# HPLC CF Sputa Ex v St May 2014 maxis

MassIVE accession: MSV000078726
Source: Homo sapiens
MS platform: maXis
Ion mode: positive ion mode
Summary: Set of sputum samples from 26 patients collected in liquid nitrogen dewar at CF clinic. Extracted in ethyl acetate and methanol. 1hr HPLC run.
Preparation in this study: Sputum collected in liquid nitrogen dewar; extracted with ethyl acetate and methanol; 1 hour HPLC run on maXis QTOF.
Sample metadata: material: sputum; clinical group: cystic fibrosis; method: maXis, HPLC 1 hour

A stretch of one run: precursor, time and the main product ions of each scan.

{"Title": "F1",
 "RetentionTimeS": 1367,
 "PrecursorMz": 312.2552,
 "mz_array": [79.0660, 120.0841, 135.0114, 152.9546, 157.0391, 158.9361, 160.9768, 161.9812, 163.9663, 180.1723, 192.0522, 202.0439, 227.0572, 240.9290],
 "intensity_array": [46, 59, 46, 48, 43, 43, 100, 53, 43, 46, 47, 44, 79, 73]}

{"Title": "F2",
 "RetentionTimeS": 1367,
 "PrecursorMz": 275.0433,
 "mz_array": [128.0635, 129.0708, 130.0624, 133.0247, 158.9776, 159.9789, 160.9737, 161.9790, 162.9716, 198.9309, 200.9267, 216.9476, 225.0446, 234.9508],
 "intensity_array": [23, 13, 15, 11, 100, 19, 66, 18, 23, 51, 15, 17, 13, 25]}

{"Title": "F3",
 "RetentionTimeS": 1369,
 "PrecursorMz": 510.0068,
 "mz_array": [137.1375, 164.1140, 166.0960, 185.1703, 240.1148, 265.1602, 268.2236, 278.0874, 328.1300, 378.6881, 379.1719, 461.2762, 503.8270, 507.3204],
 "intensity_array": [48, 44, 44, 83, 43, 48, 51, 48, 44, 43, 56, 43, 43, 100]}

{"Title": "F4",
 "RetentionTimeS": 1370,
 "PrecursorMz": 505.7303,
 "mz_array": [140.0739, 142.0648, 198.1203, 210.1216, 214.0947, 219.1635, 287.1425, 404.1969, 406.6682, 432.1931, 433.6891, 435.2036, 456.6953, 505.7270],
 "intensity_array": [51, 51, 54, 51, 50, 52, 54, 50, 50, 53, 54, 50, 100, 73]}

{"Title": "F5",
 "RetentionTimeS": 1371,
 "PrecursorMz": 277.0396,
 "mz_array": [134.9428, 149.0241, 158.9770, 159.9819, 160.9734, 161.9814, 162.9721, 191.9460, 200.9268, 213.9279, 216.9433, 234.9508, 236.9484, 249.1606],
 "intensity_array": [12, 9, 100, 18, 90, 10, 21, 8, 9, 10, 8, 18, 9, 16]}

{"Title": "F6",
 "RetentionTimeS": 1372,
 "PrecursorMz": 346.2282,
 "mz_array": [114.9583, 158.1193, 172.1348, 174.0773, 213.1384, 230.1395, 231.1404, 235.0789, 238.0546, 254.0943, 274.0927, 286.2045, 291.0437, 295.1115],
 "intensity_array": [11, 15, 12, 53, 12, 100, 21, 11, 12, 12, 12, 15, 11, 11]}

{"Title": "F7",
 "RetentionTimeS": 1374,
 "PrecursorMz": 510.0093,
 "mz_array": [185.0815, 229.0332, 268.2296, 312.1814, 312.2548, 313.2574, 321.1296, 380.1713, 398.8933, 404.6565, 457.1895, 507.2688, 507.3120, 508.2908],
 "intensity_array": [49, 52, 100, 69, 70, 61, 47, 50, 55, 58, 47, 80, 68, 62]}

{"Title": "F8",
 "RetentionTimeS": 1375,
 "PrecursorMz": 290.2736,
 "mz_array": [123.0007, 128.0656, 129.0698, 158.9773, 159.9806, 160.9738, 161.9793, 166.0767, 184.2097, 228.2320, 229.2364, 240.0713],
 "intensity_array": [5, 8, 9, 100, 16, 50, 6, 6, 6, 36, 7, 5]}

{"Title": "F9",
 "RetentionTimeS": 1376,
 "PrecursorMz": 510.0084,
 "mz_array": [133.0860, 137.0592, 173.1401, 181.0997, 210.1187, 229.1688, 239.0930, 347.8646, 359.6825, 366.0914, 427.2181, 447.2321, 464.8619, 507.3113],
 "intensity_array": [50, 55, 52, 51, 59, 51, 54, 67, 52, 53, 51, 63, 58, 100]}

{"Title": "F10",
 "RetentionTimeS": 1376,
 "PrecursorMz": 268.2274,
 "mz_array": [73.9977, 79.0377, 120.9783, 122.9820, 131.0007, 138.9656, 147.1192, 148.9651, 159.0313, 159.9554, 160.0661, 174.9817, 182.9319, 218.9310],
 "intensity_array": [59, 49, 98, 100, 54, 49, 59, 60, 57, 65, 52, 54, 51, 67]}

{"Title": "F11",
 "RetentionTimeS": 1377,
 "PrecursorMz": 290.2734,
 "mz_array": [122.9987, 128.0640, 129.0689, 158.9775, 159.9804, 160.9737, 161.9791, 165.0721, 166.0793, 184.2051, 196.9940, 201.0438, 228.2325, 229.2372],
 "intensity_array": [6, 4, 15, 100, 11, 61, 5, 8, 7, 4, 5, 6, 19, 6]}

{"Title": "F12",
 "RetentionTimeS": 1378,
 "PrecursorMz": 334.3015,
 "mz_array": [132.1002, 146.1183, 147.1225, 184.2128, 204.0300, 211.2241, 228.2327, 236.0405, 237.0405, 259.9024, 265.1505, 272.2597, 273.2625, 294.9131],
 "intensity_array": [41, 80, 20, 43, 29, 24, 66, 21, 20, 20, 21, 100, 35, 21]}

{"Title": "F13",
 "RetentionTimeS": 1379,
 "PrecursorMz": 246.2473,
 "mz_array": [144.0805, 158.0941, 159.1023, 160.1121, 172.1150, 173.1179, 202.2151, 214.1560, 228.1792, 228.2321, 229.1780, 244.2068, 244.2523, 246.2449],
 "intensity_array": [11, 17, 13, 11, 49, 24, 11, 9, 13, 29, 12, 100, 10, 28]}

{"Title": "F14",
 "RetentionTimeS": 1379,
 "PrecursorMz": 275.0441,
 "mz_array": [123.0001, 124.0053, 124.9963, 128.0613, 129.0705, 158.9770, 159.9797, 160.9737, 161.9767, 162.0212, 162.9727, 198.9308, 205.1000, 216.9414],
 "intensity_array": [14, 6, 10, 7, 15, 100, 8, 60, 5, 6, 6, 10, 11, 6]}

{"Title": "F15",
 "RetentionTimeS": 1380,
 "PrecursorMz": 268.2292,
 "mz_array": [67.9515, 116.0290, 118.0597, 134.9425, 136.9294, 136.9987, 138.9817, 142.9668, 157.0267, 165.0604, 166.9948, 167.0770, 173.9469, 196.0992],
 "intensity_array": [46, 60, 51, 51, 48, 46, 100, 46, 46, 46, 86, 48, 53, 49]}

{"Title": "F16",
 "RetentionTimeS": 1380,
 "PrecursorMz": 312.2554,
 "mz_array": [97.0742, 124.0073, 131.0823, 134.9629, 147.1192, 149.0589, 157.0804, 159.9811, 160.9741, 162.9713, 175.1053, 238.1193, 242.0661, 294.9284],
 "intensity_array": [21, 20, 26, 19, 21, 20, 19, 20, 100, 45, 19, 22, 20, 25]}

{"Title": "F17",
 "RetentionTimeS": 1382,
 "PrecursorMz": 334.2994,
 "mz_array": [132.1010, 146.1190, 158.9784, 160.9742, 165.0884, 184.2043, 194.1367, 196.9192, 228.2379, 258.8926, 272.2609, 273.2585, 276.9060, 334.2971],
 "intensity_array": [45, 19, 14, 14, 13, 21, 12, 11, 37, 19, 100, 13, 15, 27]}

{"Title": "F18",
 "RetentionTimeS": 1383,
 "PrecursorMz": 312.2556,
 "mz_array": [118.9927, 127.0145, 129.0693, 159.8900, 160.9743, 162.9728, 164.0757, 188.0228, 212.9180, 216.9408, 238.8931, 246.0140, 250.9153, 296.3564],
 "intensity_array": [21, 23, 25, 21, 100, 74, 23, 22, 23, 21, 23, 23, 25, 23]}

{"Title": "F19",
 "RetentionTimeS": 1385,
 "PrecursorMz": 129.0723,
 "mz_array": [45.9123, 101.9715, 102.8670, 126.0572, 127.0530],
 "intensity_array": [10, 56, 98, 88, 100]}

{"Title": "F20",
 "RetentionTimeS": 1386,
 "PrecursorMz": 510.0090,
 "mz_array": [129.0688, 177.1107, 275.0344, 286.1629, 337.1052, 369.6725, 407.1685, 427.2222, 427.7073, 433.2155, 438.6922, 505.7180, 506.2265, 507.2797],
 "intensity_array": [45, 51, 58, 49, 45, 44, 44, 42, 57, 89, 100, 59, 43, 57]}

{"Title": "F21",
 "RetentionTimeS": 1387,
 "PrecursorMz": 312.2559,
 "mz_array": [122.9998, 125.8542, 136.9591, 148.9506, 149.0636, 160.9730, 161.9781, 162.9705, 208.9042, 227.1205, 244.9175, 245.0700, 258.8938, 292.9366],
 "intensity_array": [15, 9, 9, 10, 10, 100, 23, 25, 10, 11, 10, 9, 14, 10]}

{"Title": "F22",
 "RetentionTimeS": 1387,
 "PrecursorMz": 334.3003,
 "mz_array": [121.0185, 128.0512, 130.0680, 132.0976, 146.1185, 146.1347, 158.9773, 160.9734, 200.9431, 228.2326, 258.8986, 272.2618, 276.9043, 334.2984],
 "intensity_array": [14, 15, 15, 21, 48, 14, 36, 18, 14, 59, 21, 100, 19, 22]}

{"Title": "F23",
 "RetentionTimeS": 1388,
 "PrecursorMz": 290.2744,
 "mz_array": [128.0623, 129.0702, 158.9775, 159.9806, 160.9747],
 "intensity_array": [6, 11, 100, 7, 48]}

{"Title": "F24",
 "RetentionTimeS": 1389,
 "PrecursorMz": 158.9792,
 "mz_array": [48.9509, 75.9276, 120.9508, 122.9468, 123.0008, 124.9956, 126.0216, 127.0550, 132.9545, 134.9537, 157.0691, 158.9812],
 "intensity_array": [33, 32, 20, 19, 100, 48, 27, 27, 19, 25, 28, 35]}

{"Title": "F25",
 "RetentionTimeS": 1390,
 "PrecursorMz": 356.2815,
 "mz_array": [113.0667, 145.1027, 160.9731, 164.0249, 212.9163, 213.9232, 232.1223, 234.1077, 249.0110, 250.9098, 257.9955, 258.9065, 297.1067, 330.1576],
 "intensity_array": [50, 100, 80, 47, 44, 53, 51, 45, 46, 50, 46, 55, 81, 51]}

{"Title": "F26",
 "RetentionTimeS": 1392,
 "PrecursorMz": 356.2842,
 "mz_array": [129.0701, 160.9726, 173.0950, 200.0338, 212.1297, 215.0531, 223.0457, 231.2083, 241.8868, 260.0692, 270.1276, 277.1069, 287.1259, 297.1159],
 "intensity_array": [31, 100, 32, 29, 30, 44, 26, 26, 27, 28, 27, 29, 31, 45]}

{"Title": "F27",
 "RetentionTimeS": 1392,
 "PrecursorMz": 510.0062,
 "mz_array": [129.0779, 155.0991, 162.1230, 166.0903, 192.1402, 202.0864, 239.1546, 259.1209, 275.0364, 303.1626, 416.1896, 425.1905, 452.2038, 459.2032],
 "intensity_array": [27, 24, 25, 26, 27, 23, 25, 32, 100, 26, 23, 26, 27, 24]}

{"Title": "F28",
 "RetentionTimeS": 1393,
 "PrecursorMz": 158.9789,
 "mz_array": [78.0719, 116.9308, 120.0644, 122.9466, 122.9961, 123.0403, 124.9967, 127.0548, 128.0609, 132.9605, 134.9593, 138.9569, 149.9544, 158.9816],
 "intensity_array": [24, 37, 29, 25, 80, 32, 38, 25, 35, 15, 100, 33, 27, 56]}

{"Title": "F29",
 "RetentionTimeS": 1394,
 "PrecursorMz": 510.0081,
 "mz_array": [120.0862, 155.0990, 177.1135, 200.0643, 275.0363, 281.2595, 296.8700, 362.1835, 413.2090, 414.7180, 428.1801, 457.6743, 507.2859, 507.3249],
 "intensity_array": [46, 53, 44, 45, 58, 58, 54, 45, 48, 47, 49, 45, 57, 100]}

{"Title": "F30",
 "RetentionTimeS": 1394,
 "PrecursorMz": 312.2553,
 "mz_array": [124.9966, 128.0640, 129.0697, 130.0710, 159.9818, 160.9741, 161.9760, 162.9706, 163.9718],
 "intensity_array": [6, 6, 7, 5, 6, 100, 16, 30, 6]}

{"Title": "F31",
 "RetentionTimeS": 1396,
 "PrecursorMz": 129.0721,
 "mz_array": [77.9436, 99.1084, 116.9346, 118.9232, 126.0484, 127.0547],
 "intensity_array": [10, 42, 48, 42, 45, 100]}

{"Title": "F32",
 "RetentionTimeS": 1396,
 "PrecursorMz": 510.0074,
 "mz_array": [129.0686, 133.0865, 158.9815, 235.1367, 255.1094, 275.0378, 322.6741, 368.6862, 428.1261, 428.8258, 444.1879, 488.7172, 503.3041, 507.2948],
 "intensity_array": [61, 84, 66, 65, 70, 91, 70, 78, 62, 70, 65, 62, 100, 75]}

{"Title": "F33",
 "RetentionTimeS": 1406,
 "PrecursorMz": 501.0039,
 "mz_array": [128.0610, 133.0799, 190.1226, 205.1020, 275.0388, 275.1672, 291.1763, 303.1763, 361.1849, 383.0109, 390.8529, 417.1229, 435.8343, 478.7558],
 "intensity_array": [52, 64, 54, 50, 100, 53, 58, 67, 51, 51, 54, 51, 52, 57]}

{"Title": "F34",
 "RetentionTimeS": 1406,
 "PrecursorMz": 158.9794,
 "mz_array": [115.0524, 116.9347, 120.9443, 123.0002, 124.9930, 125.0147, 126.0150, 132.9580, 134.9599, 139.0991, 143.0811, 144.0842, 154.9086, 158.9761],
 "intensity_array": [28, 20, 21, 100, 60, 26, 24, 42, 26, 35, 31, 29, 25, 29]}

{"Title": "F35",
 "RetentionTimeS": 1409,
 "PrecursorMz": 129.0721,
 "mz_array": [84.0649, 116.9368, 125.0546, 126.0493, 127.0567, 129.0708],
 "intensity_array": [33, 39, 32, 77, 100, 61]}

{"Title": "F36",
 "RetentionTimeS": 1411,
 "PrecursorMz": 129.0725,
 "mz_array": [116.9367, 118.9190, 127.0490],
 "intensity_array": [32, 52, 100]}

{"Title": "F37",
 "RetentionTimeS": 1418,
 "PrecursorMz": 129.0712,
 "mz_array": [116.9282, 122.9159, 126.0528],
 "intensity_array": [100, 71, 80]}

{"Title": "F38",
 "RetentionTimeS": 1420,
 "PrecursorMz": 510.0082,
 "mz_array": [126.9832, 161.0791, 166.0864, 270.1178, 275.0444, 287.1224, 307.0978, 359.1774, 371.2149, 380.1600, 384.2105, 402.0691, 489.2195, 506.2043],
 "intensity_array": [78, 81, 81, 78, 87, 89, 78, 97, 79, 81, 100, 79, 87, 87]}

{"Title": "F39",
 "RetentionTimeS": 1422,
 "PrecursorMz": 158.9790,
 "mz_array": [67.9991, 114.9541, 116.9803, 120.9245, 124.0016, 125.0013, 129.0733, 137.1174, 138.9475, 138.9677, 139.0005, 145.1050, 157.0690, 158.9816],
 "intensity_array": [37, 50, 75, 34, 75, 45, 48, 35, 30, 45, 36, 55, 36, 100]}

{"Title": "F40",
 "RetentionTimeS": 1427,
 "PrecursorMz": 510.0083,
 "mz_array": [124.0849, 130.0444, 144.0889, 166.0865, 173.1281, 185.1656, 206.0358, 297.1617, 335.0168, 341.2578, 382.2411, 391.1538, 469.4737, 507.3021],
 "intensity_array": [57, 52, 52, 65, 58, 54, 53, 53, 61, 58, 55, 64, 61, 100]}

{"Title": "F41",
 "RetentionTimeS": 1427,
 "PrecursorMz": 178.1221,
 "mz_array": [110.8408, 116.9541, 120.0755, 120.9574, 123.0857, 135.0484, 138.9514, 140.9565, 141.9606, 151.0890, 155.9790, 156.9615, 156.9899, 165.9177],
 "intensity_array": [45, 63, 46, 68, 43, 52, 100, 53, 49, 42, 60, 49, 56, 45]}

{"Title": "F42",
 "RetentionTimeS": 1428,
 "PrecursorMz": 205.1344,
 "mz_array": [120.9518, 122.9510, 125.9790, 138.9629, 139.0403, 150.9750, 150.9935, 160.9722, 165.0668, 165.9095, 177.9691, 188.9673, 189.0739, 193.0509],
 "intensity_array": [96, 80, 60, 54, 47, 57, 53, 74, 100, 52, 48, 53, 52, 57]}

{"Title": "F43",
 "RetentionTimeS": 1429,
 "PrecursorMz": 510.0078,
 "mz_array": [131.0890, 144.8966, 155.0940, 207.0745, 225.1052, 269.1641, 305.1875, 328.2487, 328.8903, 379.9775, 392.8562, 395.4616, 408.6623, 450.8301],
 "intensity_array": [60, 56, 57, 49, 48, 58, 51, 100, 51, 48, 59, 53, 49, 49]}

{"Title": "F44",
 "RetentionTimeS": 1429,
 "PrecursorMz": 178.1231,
 "mz_array": [120.9550, 121.0994, 122.0927, 122.9476, 124.0714, 140.9595, 142.0031, 144.0028, 144.0529, 144.0792, 152.0729, 156.9632, 157.9573, 174.9794],
 "intensity_array": [50, 51, 38, 49, 49, 100, 36, 41, 38, 41, 54, 47, 43, 41]}

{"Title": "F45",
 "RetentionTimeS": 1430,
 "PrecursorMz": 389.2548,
 "mz_array": [149.0180, 158.0323, 165.0692, 166.0781, 167.0784, 193.0708, 201.0471, 202.0492, 203.0463, 204.0499, 205.1339, 249.1331, 256.2650, 389.2538],
 "intensity_array": [16, 11, 16, 47, 13, 15, 85, 14, 78, 13, 24, 10, 13, 100]}

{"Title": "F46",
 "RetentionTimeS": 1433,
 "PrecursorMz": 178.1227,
 "mz_array": [114.9585, 116.9326, 118.9192, 120.9541, 120.9990, 124.9436, 134.9515, 138.9533, 139.9491, 156.9644, 156.9895, 157.9576, 158.9700, 159.0942],
 "intensity_array": [58, 36, 40, 100, 38, 40, 55, 65, 39, 39, 44, 35, 42, 42]}

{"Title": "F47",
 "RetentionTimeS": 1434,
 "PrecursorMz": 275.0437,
 "mz_array": [158.9791, 160.9740, 195.9099, 198.9343, 205.1343, 216.9384, 217.9439, 224.1489, 229.0878, 233.0777, 234.9533, 238.9116, 272.2606, 273.1690],
 "intensity_array": [64, 58, 34, 35, 54, 63, 25, 25, 27, 34, 100, 24, 40, 48]}

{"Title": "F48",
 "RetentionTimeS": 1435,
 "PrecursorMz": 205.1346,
 "mz_array": [115.0502, 120.9559, 120.9660, 120.9739, 139.0006, 140.9697, 141.9598, 146.9619, 160.9709, 165.0691, 167.9264, 168.0578, 186.1084, 201.0025],
 "intensity_array": [36, 45, 32, 74, 34, 36, 50, 32, 52, 100, 39, 41, 32, 33]}

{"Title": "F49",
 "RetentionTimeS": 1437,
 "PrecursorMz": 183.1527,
 "mz_array": [63.9155, 116.9340, 120.0145, 122.9490, 136.9450, 138.9534, 140.9578, 142.0507, 156.9720, 158.1226, 169.0879, 176.8966, 178.9256, 179.9164],
 "intensity_array": [44, 84, 47, 100, 41, 55, 38, 47, 41, 66, 50, 53, 43, 40]}

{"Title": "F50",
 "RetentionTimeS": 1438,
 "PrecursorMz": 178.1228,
 "mz_array": [116.9369, 120.9494, 122.9491, 133.0777, 134.9445, 135.0855, 138.9502, 139.9541, 141.9494, 160.1222, 168.9303, 174.9816, 175.0555, 175.1345],
 "intensity_array": [39, 65, 100, 48, 38, 43, 51, 41, 41, 50, 47, 57, 40, 38]}

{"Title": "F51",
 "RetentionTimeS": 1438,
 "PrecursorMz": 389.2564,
 "mz_array": [129.1006, 148.8440, 149.0241, 165.0718, 173.1377, 201.0486, 202.0464, 203.0458, 205.1318, 206.1407, 207.2409, 249.0959, 386.2402, 389.2515],
 "intensity_array": [8, 8, 25, 11, 9, 34, 10, 16, 61, 12, 8, 8, 8, 100]}

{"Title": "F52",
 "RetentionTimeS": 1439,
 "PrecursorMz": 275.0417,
 "mz_array": [116.9778, 129.0705, 137.0221, 158.9765, 160.9777, 177.9508, 195.9161, 198.9275, 205.1317, 213.9243, 216.9372, 234.9511, 235.9567, 272.2586],
 "intensity_array": [27, 33, 28, 56, 41, 28, 29, 37, 42, 48, 64, 100, 32, 33]}

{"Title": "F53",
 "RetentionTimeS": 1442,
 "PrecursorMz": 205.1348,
 "mz_array": [121.0887, 123.1253, 138.9620, 138.9819, 140.0177, 140.9509, 150.9724, 154.9656, 156.9725, 160.9706, 161.0036, 166.9668, 170.9054, 196.0104],
 "intensity_array": [41, 43, 83, 41, 54, 41, 100, 41, 48, 77, 42, 55, 53, 41]}

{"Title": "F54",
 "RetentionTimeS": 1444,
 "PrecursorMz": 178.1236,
 "mz_array": [116.9348, 120.9568, 122.9557, 131.0737, 134.9423, 138.9528, 138.9749, 140.9462, 140.9615, 144.0771, 156.9687, 164.9049, 168.9614, 174.9715],
 "intensity_array": [40, 100, 36, 37, 42, 37, 37, 46, 42, 52, 37, 39, 31, 49]}

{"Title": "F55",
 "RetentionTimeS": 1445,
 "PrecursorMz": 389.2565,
 "mz_array": [149.0273, 150.0205, 178.1204, 179.1252, 183.0290, 197.1256, 201.0421, 205.1321, 206.1356, 233.0839, 256.2675, 256.2753, 329.0245, 333.1672],
 "intensity_array": [14, 9, 29, 12, 9, 8, 9, 100, 33, 9, 12, 11, 8, 8]}

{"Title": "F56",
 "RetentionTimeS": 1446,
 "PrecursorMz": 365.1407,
 "mz_array": [120.9553, 158.9784, 268.1088, 276.0590, 277.0386, 296.1311, 296.2578, 300.1516, 321.0858, 321.9076, 339.1424, 361.1742, 363.2237, 365.1368],
 "intensity_array": [42, 85, 45, 69, 49, 41, 65, 43, 55, 63, 43, 70, 78, 100]}

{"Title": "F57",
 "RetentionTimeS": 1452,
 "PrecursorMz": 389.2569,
 "mz_array": [117.9646, 149.0287, 159.0714, 178.1213, 181.1344, 205.1314, 229.0694, 243.0824, 245.0698, 293.1202, 300.2946, 300.8885, 322.3101, 389.2529],
 "intensity_array": [5, 13, 5, 46, 7, 100, 6, 6, 6, 6, 6, 5, 5, 36]}

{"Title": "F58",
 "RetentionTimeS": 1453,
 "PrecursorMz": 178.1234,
 "mz_array": [114.9478, 116.9331, 120.9574, 122.9622, 132.8988, 136.9941, 138.9490, 138.9673, 154.9506, 156.9616, 157.9671, 158.9763, 170.9000, 174.9822],
 "intensity_array": [47, 43, 66, 39, 54, 48, 45, 100, 43, 50, 53, 49, 53, 41]}

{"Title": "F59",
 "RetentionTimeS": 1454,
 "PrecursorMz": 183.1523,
 "mz_array": [78.9423, 115.0630, 120.9515, 122.9500, 133.0800, 134.9445, 138.9644, 140.9574, 142.0767, 156.9670, 158.9735, 160.9177, 166.9615, 172.1109],
 "intensity_array": [39, 45, 100, 45, 30, 31, 55, 40, 39, 38, 44, 39, 28, 39]}

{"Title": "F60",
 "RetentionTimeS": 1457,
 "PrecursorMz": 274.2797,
 "mz_array": [89.0972, 158.9762, 168.1479, 178.1231, 180.9552, 184.1431, 198.9327, 205.1336, 206.1340, 210.9462, 228.0944, 234.9501, 236.0894, 256.2622],
 "intensity_array": [30, 64, 31, 38, 37, 31, 47, 100, 35, 55, 31, 71, 30, 61]}
